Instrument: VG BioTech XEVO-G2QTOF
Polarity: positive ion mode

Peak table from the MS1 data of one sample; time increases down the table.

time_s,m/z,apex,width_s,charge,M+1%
228,517.136,1.3e2,2,-,-
229,153.128,2.6e2,3,-,-
229,651.236,2.2e2,2,-,-
229,197.120,1.8e2,2,-,-
229,935.279,1.3e2,5,-,-
229,135.119,1.2e2,1,-,-
230,130.007,3.0e2,4,-,-
230,110.019,3.7e2,6,-,-
230,355.101,1.6e2,2,-,-
231,934.277,3.4e2,4,-,-
231,285.134,1.8e2,3,-,-
231,154.988,2.4e2,2,-,-
231,197.113,1.9e2,2,-,-
231,325.069,1.7e2,2,-,-
231,369.116,1.8e2,2,-,-
231,651.219,2.6e2,1,-,-
231,188.956,2.4e2,2,-,-
231,171.989,1.4e2,5,-,-
231,609.157,1.3e2,4,-,-
231,159.963,1.5e2,3,-,-
231,195.993,1.2e2,2,-,-
232,275.157,1.6e2,1,-,-
232,607.140,1.2e2,2,-,-
232,209.155,1.2e2,2,-,-
232,199.989,1.6e2,5,-,-
232,164.042,1.2e2,2,-,-
232,235.181,1.2e2,1,-,-
232,130.013,1.2e2,2,-,-
233,130.009,2.9e2,7,-,-
233,128.950,3.1e2,10,-,-
233,649.203,3.1e2,4,-,-
233,225.152,2.7e2,1,-,-
233,155.109,1.5e2,2,-,-
233,181.122,1.4e2,6,-,-
233,223.990,1.2e2,6,-,-
233,275.148,1.1e2,1,-,-
233,199.986,2.0e2,4,-,-
233,207.139,2.2e2,4,-,-
233,535.151,2.1e2,4,-,-
233,572.271,1.5e2,4,-,-
235,456.187,2.6e2,3,-,-
235,613.180,2.5e2,4,-,-
235,449.107,1.7e2,3,-,-
235,343.089,1.2e2,6,-,-
235,191.144,1.2e2,4,-,-
237,514.148,2.7e2,3,-,-
237,182.986,2.2e2,5,-,-
237,477.189,1.1e2,3,-,-
237,932.252,1.2e2,3,-,-
237,370.244,3.6e2,3,-,-
237,628.179,1.6e2,4,-,-
237,209.152,1.5e2,2,-,-
238,163.036,3.0e2,2,-,-
238,280.190,2.5e2,3,-,-
238,974.280,1.4e2,1,-,-
238,493.185,1.2e2,1,-,-
238,169.978,3.6e2,3,-,-
238,130.005,2.5e2,3,-,-
238,207.139,1.3e2,2,-,-
238,199.990,1.2e2,3,-,-
238,128.952,2.4e2,2,-,-
238,167.108,2.3e2,3,-,-
238,143.037,2.1e2,3,-,-
238,202.952,1.8e2,7,-,-
238,947.276,1.5e2,2,-,-
238,975.242,1.3e2,1,-,-
238,133.102,1.3e2,2,-,-
238,253.144,1.2e2,3,-,-
238,363.144,3.7e2,3,-,-
238,476.188,3.0e2,1,-,-
238,141.093,1.8e2,1,-,-
238,916.274,1.5e2,7,-,-
238,155.103,1.3e2,3,-,-
239,169.976,3.8e2,11,-,-
239,102.012,2.4e2,2,-,-
239,433.113,1.6e2,1,-,-
239,974.269,1.7e2,1,-,-
239,947.289,1.4e2,1,-,-
239,156.967,1.1e2,3,-,-
239,948.291,1.8e2,1,-,-
239,613.158,1.3e2,2,-,-
239,171.993,2.7e2,2,-,-
239,303.058,1.8e2,1,-,-
239,141.957,1.9e2,2,-,-
239,139.989,1.7e2,1,-,-
239,433.108,1.3e2,2,-,-
239,235.184,1.2e2,1,-,-
239,182.982,1.2e2,3,-,-
240,836.293,3.0e2,1,-,-
240,149.930,1.2e2,8,-,-
240,179.105,1.1e2,2,-,-
240,157.087,1.1e2,2,-,-
240,143.041,2.8e2,2,-,-
240,932.244,1.7e2,2,-,-
240,916.243,1.5e2,2,-,-
240,343.083,1.4e2,4,-,-
240,251.177,1.4e2,3,-,-
240,159.962,1.2e2,2,-,-
240,177.054,1.7e2,2,-,-
240,252.084,1.6e2,3,-,-
240,113.961,1.3e2,3,-,-
241,355.099,1.2e2,2,-,-
241,836.272,1.4e2,2,-,-
241,184.986,1.2e2,15,-,-
242,219.104,2.2e2,2,-,-
242,611.173,1.3e2,3,-,-
242,450.115,1.1e2,2,-,-
242,284.128,2.1e2,1,-,-
242,446.172,1.2e2,2,-,-
242,89.506,1.9e2,7,-,-
242,182.985,1.9e2,1,-,-
242,154.991,1.7e2,2,-,-
242,347.146,1.6e2,1,-,-
242,948.310,1.1e2,2,-,-
243,129.129,1.8e2,2,-,-
243,128.950,3.6e2,5,-,-
243,102.014,1.4e2,2,-,-
243,190.955,1.3e2,2,-,-
243,149.930,1.2e2,7,-,-
243,572.275,1.2e2,1,-,-
243,947.295,1.7e2,6,-,-
243,333.133,1.3e2,1,-,-
243,130.002,1.3e2,2,-,-
243,182.991,1.1e2,4,-,-
243,141.961,1.9e2,5,-,-
243,933.257,1.3e2,3,-,-
243,147.040,1.2e2,3,-,-
243,163.037,3.0e2,5,-,-
243,171.993,2.9e2,5,-,-
243,129.124,2.1e2,3,-,-
243,183.101,1.6e2,4,-,-
243,446.183,1.4e2,3,-,-
243,183.139,1.3e2,5,-,-
244,777.249,1.3e2,4,-,-
244,183.191,1.3e2,4,-,-
244,181.121,1.2e2,8,-,-
245,503.064,3.1e2,3,-,-
245,301.034,2.5e2,3,-,-
246,209.154,1.7e2,5,-,-
246,141.955,1.3e2,7,-,-
246,898.233,2.3e2,3,-,-
246,481.102,1.9e2,4,-,-
246,113.962,1.4e2,7,-,-
247,285.038,2.2e2,3,-,-
247,899.198,1.8e2,3,-,-
248,950.133,2.2e2,4,-,-
248,592.012,1.9e2,3,-,-
248,191.139,1.1e2,4,-,-
248,447.092,3.4e2,6,-,-
248,274.145,2.7e2,3,-,-
249,102.013,2.3e2,2,-,-
249,292.152,2.6e2,2,-,-
249,154.991,2.5e2,6,-,-
249,625.156,2.0e2,2,-,-
249,113.965,1.4e2,4,-,-
249,89.505,1.2e2,10,-,-
250,643.179,1.5e2,4,-,-
250,643.170,3.6e2,1,-,-
250,274.151,3.0e2,4,-,-
250,186.957,2.2e2,2,-,-
251,147.927,1.2e2,5,-,-
251,839.283,1.2e2,4,-,-
252,171.992,2.1e2,3,-,-
252,613.192,1.9e2,4,1,58
254,581.215,3.0e2,4,-,-
254,435.166,2.6e2,2,-,-
254,199.991,1.3e2,2,-,-
255,435.159,2.0e2,1,-,-
255,295.099,1.3e2,4,-,-
255,317.063,1.3e2,2,-,-
255,414.235,2.8e2,2,-,-
255,154.987,2.6e2,2,-,-
255,163.038,3.5e2,6,-,-
255,626.168,1.6e2,4,-,-
255,836.290,1.4e2,2,-,-
255,479.113,1.1e2,2,-,-
255,625.173,1.7e2,3,-,-
255,109.100,1.3e2,5,-,-
255,652.229,2.0e2,2,-,-
255,102.013,1.8e2,7,-,-
256,590.255,2.0e2,2,-,-
256,834.247,1.4e2,2,-,-
256,202.949,1.1e2,5,-,-
257,763.145,2.8e2,4,-,-
257,450.097,1.8e2,3,-,-
257,303.058,1.2e2,3,-,-
257,512.204,2.3e2,3,-,-
257,371.208,1.9e2,2,-,-
257,147.043,1.2e2,5,-,-
258,672.271,2.8e2,3,-,-
258,591.155,2.5e2,4,-,-
258,1173.375,2.0e2,2,-,-
258,195.140,1.1e2,3,-,-
258,530.204,3.7e2,4,1,45
258,547.210,2.6e2,3,-,-
258,237.146,2.4e2,2,-,-
258,530.220,2.4e2,5,-,-
258,629.149,1.4e2,4,-,-
258,612.172,1.3e2,3,-,-
259,450.112,3.3e2,3,-,-
